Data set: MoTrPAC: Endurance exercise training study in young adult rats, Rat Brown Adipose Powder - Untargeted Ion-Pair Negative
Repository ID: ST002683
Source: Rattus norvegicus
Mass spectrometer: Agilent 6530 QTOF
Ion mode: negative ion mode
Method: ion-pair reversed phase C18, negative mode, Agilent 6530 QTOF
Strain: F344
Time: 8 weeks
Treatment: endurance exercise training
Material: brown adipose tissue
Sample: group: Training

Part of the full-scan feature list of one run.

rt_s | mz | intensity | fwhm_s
710 | 402.297 | 2.7e4 | 8
710 | 399.323 | 2.1e4 | 7
710 | 339.302 | 1.2e4 | 7
728 | 217.004 | 1.8e4 | 10
733 | 225.927 | 2.4e4 | 20
781 | 982.992 | 7.2e5 | 4
781 | 980.017 | 3.2e5 | 4
790 | 356.172 | 2.8e4 | 5
790 | 293.176 | 2.1e4 | 5
807 | 514.285 | 2.5e4 | 5
808 | 473.218 | 1.1e5 | 5
808 | 59.015 | 2.8e4 | 5
808 | 558.328 | 2.3e4 | 5
816 | 447.134 | 4.0e4 | 5
816 | 510.129 | 1.7e4 | 5
819 | 542.334 | 8.1e4 | 5
819 | 448.174 | 4.2e4 | 5
819 | 539.359 | 4.1e4 | 6
819 | 445.200 | 1.5e4 | 5
819 | 428.277 | 1.2e4 | 6
821 | 277.181 | 6.2e4 | 5
825 | 537.343 | 1.7e4 | 5
825 | 486.876 | 1.4e4 | 92
827 | 542.334 | 1.4e6 | 5
827 | 539.359 | 7.3e5 | 5
827 | 146.966 | 3.3e4 | 77
827 | 1019.702 | 2.4e4 | 4
827 | 401.899 | 1.4e4 | 75
827 | 838.543 | 1.2e4 | 6
830 | 741.808 | 1.4e4 | 14
830 | 656.831 | 1.3e4 | 87
834 | 571.854 | 1.5e4 | 87
835 | 59.014 | 2.2e4 | 12
835 | 367.212 | 1.9e4 | 6
836 | 826.785 | 1.2e4 | 14
839 | 470.261 | 1.5e4 | 16
844 | 656.800 | 1.5e4 | 21
846 | 470.239 | 1.8e4 | 19
851 | 571.827 | 1.6e4 | 22
853 | 501.277 | 1.9e4 | 5
853 | 401.880 | 1.4e4 | 24
853 | 911.721 | 1.3e4 | 21
854 | 486.853 | 1.6e4 | 22
855 | 741.774 | 1.4e4 | 22
858 | 146.961 | 2.7e4 | 45
859 | 456.288 | 1.5e4 | 6
863 | 529.330 | 1.6e4 | 5
864 | 265.137 | 8.8e4 | 5
866 | 450.338 | 4.8e4 | 5
866 | 444.389 | 2.2e4 | 5
866 | 447.363 | 1.4e4 | 5
866 | 503.297 | 1.3e4 | 4
868 | 297.142 | 3.2e5 | 8
868 | 561.337 | 4.3e4 | 8
868 | 382.116 | 3.8e4 | 8
868 | 467.090 | 2.0e4 | 10
868 | 552.065 | 1.8e4 | 10
868 | 637.039 | 1.6e4 | 10
869 | 722.013 | 1.3e4 | 10
872 | 205.152 | 2.2e4 | 4
873 | 564.294 | 2.7e4 | 5
873 | 586.275 | 1.5e4 | 5
874 | 581.313 | 1.2e4 | 5
875 | 326.180 | 1.1e5 | 39
876 | 661.255 | 1.9e4 | 5
877 | 496.283 | 2.3e4 | 6
877 | 279.155 | 1.9e4 | 6
877 | 505.330 | 1.6e4 | 6
878 | 575.356 | 8.9e4 | 6
879 | 980.004 | 3.0e5 | 5
879 | 984.985 | 2.8e4 | 5
880 | 651.069 | 1.5e4 | 7
880 | 736.044 | 1.2e4 | 7
881 | 982.969 | 7.5e4 | 10
881 | 566.087 | 2.2e4 | 11
881 | 651.060 | 1.7e4 | 8
881 | 423.219 | 1.5e4 | 4
882 | 311.164 | 7.2e5 | 7
882 | 421.219 | 1.8e5 | 5
882 | 576.366 | 3.3e4 | 9
882 | 397.143 | 1.4e4 | 7
883 | 526.305 | 1.6e4 | 6
884 | 529.280 | 3.3e4 | 5
884 | 540.305 | 2.5e4 | 5
884 | 562.287 | 1.2e4 | 5
886 | 619.279 | 3.6e5 | 4
886 | 326.188 | 1.2e5 | 8
886 | 704.254 | 5.7e4 | 4
886 | 567.344 | 2.2e4 | 4
886 | 874.207 | 1.7e4 | 4
888 | 595.290 | 1.0e5 | 6
888 | 568.271 | 1.9e4 | 6
888 | 680.267 | 1.7e4 | 5
888 | 544.276 | 1.6e4 | 6
888 | 522.301 | 1.3e4 | 6
890 | 525.282 | 1.4e4 | 5
890 | 531.274 | 1.3e4 | 5
891 | 326.193 | 1.9e5 | 33
891 | 555.305 | 4.4e4 | 6
891 | 410.162 | 3.7e4 | 11
